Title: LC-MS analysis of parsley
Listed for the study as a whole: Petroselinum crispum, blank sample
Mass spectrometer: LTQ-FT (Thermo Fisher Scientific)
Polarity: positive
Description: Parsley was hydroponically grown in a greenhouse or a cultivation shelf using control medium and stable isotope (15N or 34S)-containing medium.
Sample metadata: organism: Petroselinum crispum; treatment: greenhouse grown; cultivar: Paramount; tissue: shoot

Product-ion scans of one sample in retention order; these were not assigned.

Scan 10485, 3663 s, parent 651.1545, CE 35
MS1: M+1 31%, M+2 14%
masses: [271.0195, 432.9610, 475.2136, 519.0865, 565.1277]
heights: [100, 4, 3, 58, 6]

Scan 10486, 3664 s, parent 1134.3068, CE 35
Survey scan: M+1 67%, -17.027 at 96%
masses: [419.1378, 604.1592, 789.6471, 876.4401, 1046.7319, 1091.0168, 1117.2642]
heights: [77, 100, 44, 33, 35, 50, 27]

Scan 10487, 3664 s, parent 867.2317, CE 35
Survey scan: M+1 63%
masses: [271.0244, 419.0742, 488.2264, 520.2166, 570.8533, 611.3901, 643.2474, 660.3509, 686.5854, 689.9481, 701.9347, 705.5876, 706.3109, 720.9146, 733.5132, 735.1873, 746.2111, 778.4415, 784.3337, 794.4711, 802.5422, 823.1678, 824.1667, 850.2222, 850.9610, 852.2553]
heights: [12, 39, 42, 39, 47, 27, 31, 14, 12, 24, 24, 65, 28, 25, 100, 24, 32, 46, 18, 44, 19, 24, 55, 11, 26, 35]

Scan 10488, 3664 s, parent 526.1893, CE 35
masses: [202.8502, 215.0733, 249.0338, 271.0040, 276.1808, 324.9045, 331.3125, 332.1068, 338.3139, 346.1813, 354.3043, 358.0373, 363.2560, 365.3659, 374.1415, 375.7471, 376.3994, 392.2601, 395.1456, 396.3417, 422.1130, 426.5035, 451.2122, 464.1376, 466.1096, 467.1964, 468.1773, 473.4939, 490.2222, 494.9222, 498.1121, 504.4094, 507.2173, 508.3536, 509.3046, 515.0204]
heights: [20, 13, 17, 8, 13, 19, 8, 12, 9, 22, 10, 14, 25, 22, 13, 11, 30, 9, 12, 10, 10, 20, 13, 43, 21, 41, 14, 16, 14, 64, 22, 14, 9, 100, 19, 16]

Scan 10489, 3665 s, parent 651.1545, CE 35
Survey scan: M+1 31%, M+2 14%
masses: [205.0883, 271.0763, 272.1217, 273.1113, 287.0931, 329.0745, 349.1404, 353.0380, 367.0756, 395.1755, 405.2206, 434.0303, 490.8057, 519.1605, 520.1005, 521.1957, 566.2917, 567.1789, 571.7699, 607.3330, 609.5845, 634.7702, 635.3975]
heights: [82, 100, 71, 52, 73, 21, 5, 5, 71, 6, 6, 4, 3, 27, 47, 79, 6, 5, 3, 5, 4, 26, 9]

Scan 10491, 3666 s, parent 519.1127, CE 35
masses: [271.0710, 433.1503, 475.0352]
heights: [100, 22, 3]

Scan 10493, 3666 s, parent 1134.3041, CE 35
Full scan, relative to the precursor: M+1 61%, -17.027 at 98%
masses: [416.0999, 756.7076, 825.5935, 836.0704, 959.6189, 1011.0283]
heights: [74, 51, 100, 44, 59, 55]

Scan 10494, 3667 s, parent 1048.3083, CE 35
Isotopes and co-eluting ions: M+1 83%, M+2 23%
masses: [515.1133, 884.5488, 886.2029, 999.3572, 1004.5774, 1012.0774]
heights: [25, 100, 38, 82, 77, 69]

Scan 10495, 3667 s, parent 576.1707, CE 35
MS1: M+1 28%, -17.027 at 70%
masses: [223.1834, 265.1125, 364.3698, 394.9526, 426.3585, 432.3527, 457.2528, 494.4279, 495.4833, 527.5153, 540.5364, 546.3526, 556.7236, 558.3460, 559.0195]
heights: [3, 3, 3, 65, 4, 6, 3, 100, 10, 4, 7, 3, 4, 13, 3]

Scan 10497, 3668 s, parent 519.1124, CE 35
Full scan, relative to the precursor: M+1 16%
masses: [271.0219, 433.0791, 475.2084]
heights: [100, 22, 3]

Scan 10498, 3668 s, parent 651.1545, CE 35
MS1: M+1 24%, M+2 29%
masses: [271.0659, 272.0360, 434.1184, 476.1401, 519.0790, 520.0955, 566.1301, 633.4659]
heights: [100, 81, 7, 3, 29, 94, 7, 3]

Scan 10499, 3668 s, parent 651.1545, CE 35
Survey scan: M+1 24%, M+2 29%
masses: [205.0440, 271.0081, 272.1366, 273.1577, 287.0288, 329.0479, 367.0013, 395.1262, 413.3271, 432.9796, 434.0878, 435.2455, 476.3080, 501.0591, 519.0196, 520.0970, 521.1888, 565.5129, 566.5248, 567.2432, 617.1225, 634.4481, 635.2748]
heights: [96, 97, 64, 29, 87, 24, 100, 11, 4, 5, 4, 5, 6, 3, 14, 36, 75, 4, 6, 8, 5, 9, 22]
